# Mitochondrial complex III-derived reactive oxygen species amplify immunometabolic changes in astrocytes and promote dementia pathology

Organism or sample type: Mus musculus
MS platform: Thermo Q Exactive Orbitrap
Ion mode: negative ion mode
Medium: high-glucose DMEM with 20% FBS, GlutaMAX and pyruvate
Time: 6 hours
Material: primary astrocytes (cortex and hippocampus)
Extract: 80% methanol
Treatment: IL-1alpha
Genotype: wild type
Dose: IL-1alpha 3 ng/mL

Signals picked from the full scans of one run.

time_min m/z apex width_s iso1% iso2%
5.81 114.936 3.5e4 31 - -
5.81 199.098 3.3e4 22 - -
5.83 195.114 4.9e4 14 - -
5.83 260.981 3.7e4 115 - -
5.85 122.025 3.0e5 21 - -
5.87 203.002 3.2e4 16 - -
5.89 147.066 1.1e5 14 - -
5.94 122.025 3.0e5 5 - -
5.94 208.065 6.6e4 13 - -
5.96 110.036 2.9e4 193 - -
6.00 106.041 2.1e5 52 - -
6.00 133.992 8.4e4 14 - -
6.00 201.035 3.9e4 71 - -
6.02 92.025 5.6e4 57 - -
6.04 243.062 2.9e5 16 10 -
6.04 279.039 1.1e5 14 - -
6.04 301.026 7.0e4 80 - -
6.04 306.058 4.8e4 14 - -
6.04 531.004 4.7e4 69 - -
6.04 465.033 4.6e4 72 - -
6.04 303.083 4.5e4 16 - -
6.04 281.036 3.5e4 14 - -
6.04 302.027 2.5e4 60 - -
6.07 201.035 4.2e4 29 - -
6.07 141.023 2.6e4 96 - -
6.09 91.030 5.5e4 39 - -
6.09 105.046 2.7e4 95 - -
6.11 177.022 1.5e5 14 - -
6.13 212.002 3.5e4 16 - -
6.15 225.098 6.8e4 17 - -
6.15 144.103 5.0e4 16 - -
6.15 515.174 4.5e4 35 - -
6.15 195.087 4.2e4 16 - -
6.17 258.984 8.6e4 124 - -
6.17 151.061 6.7e4 18 - -
6.17 305.099 3.9e4 13 - -
6.17 138.056 3.7e4 46 - -
6.17 116.025 2.6e4 48 - -
6.20 161.082 2.7e5 13 8 -
6.20 165.077 1.4e5 14 - -
6.20 245.078 1.2e5 14 - -
6.20 367.028 4.3e4 66 - -
6.22 514.672 9.4e4 36 - -
6.22 281.054 4.2e4 14 - -
6.24 146.908 5.4e4 27 - -
6.24 448.036 2.6e4 71 - -
6.26 318.994 3.1e4 93 - -
6.26 178.960 2.5e4 52 - -
6.28 285.033 2.6e4 53 - -
6.35 122.025 3.4e5 30 - -
6.35 220.009 6.1e4 16 - -
6.35 501.665 4.9e4 23 43 -
6.35 192.990 4.9e4 14 - -
6.35 277.043 3.7e4 16 - -
6.35 342.966 3.2e4 65 - -
6.35 463.009 3.1e4 69 - -
6.35 320.971 3.0e4 48 - -
6.35 381.027 2.7e4 14 - -
6.37 217.034 1.2e5 14 - -
6.37 359.046 5.5e4 14 - -
6.37 299.037 4.3e4 14 - -
6.37 217.021 3.5e4 16 - -
6.37 613.007 2.9e4 44 - -
6.39 365.031 3.1e5 76 - -
6.39 381.005 4.9e4 70 - -
6.39 529.037 2.9e4 36 - -
6.41 507.043 7.1e4 40 37 35
6.41 500.657 4.4e4 35 58 -
6.41 269.013 3.3e4 57 - -
6.43 447.034 1.1e5 65 - -
6.43 299.002 6.0e4 65 - -
6.43 305.023 5.2e4 53 - -
6.43 238.989 4.4e4 69 - -
6.43 591.013 4.1e4 35 52 -
6.46 425.040 1.6e5 45 36 29
6.46 366.033 6.2e4 72 - -
6.46 260.963 4.4e4 52 - -
6.46 222.044 3.7e4 10 - -
6.48 345.034 9.2e4 48 23 -
6.48 201.016 6.9e4 34 - -
6.48 242.013 4.1e4 16 - -
6.50 204.065 1.7e5 25 13 -
6.50 158.910 9.7e4 5 - -
6.50 112.922 4.7e4 13 - -
6.50 226.083 3.5e4 18 - -
6.52 160.907 2.5e4 34 - -
6.56 122.025 3.5e5 10 - -
6.56 274.036 7.7e4 14 - -
6.56 220.065 5.3e4 14 - -
6.56 178.027 4.4e4 13 - -
6.56 214.015 4.3e4 18 - -
6.56 274.024 4.2e4 11 - -
6.56 334.045 2.6e4 11 - -
6.56 416.048 2.5e4 13 - -
6.58 162.023 1.9e5 14 - -
6.58 357.061 1.4e5 13 20 -
6.58 188.093 4.9e4 15 - -
6.58 227.997 4.7e4 19 - -
6.58 612.100 3.6e4 9 - -
6.58 249.992 3.0e4 14 - -
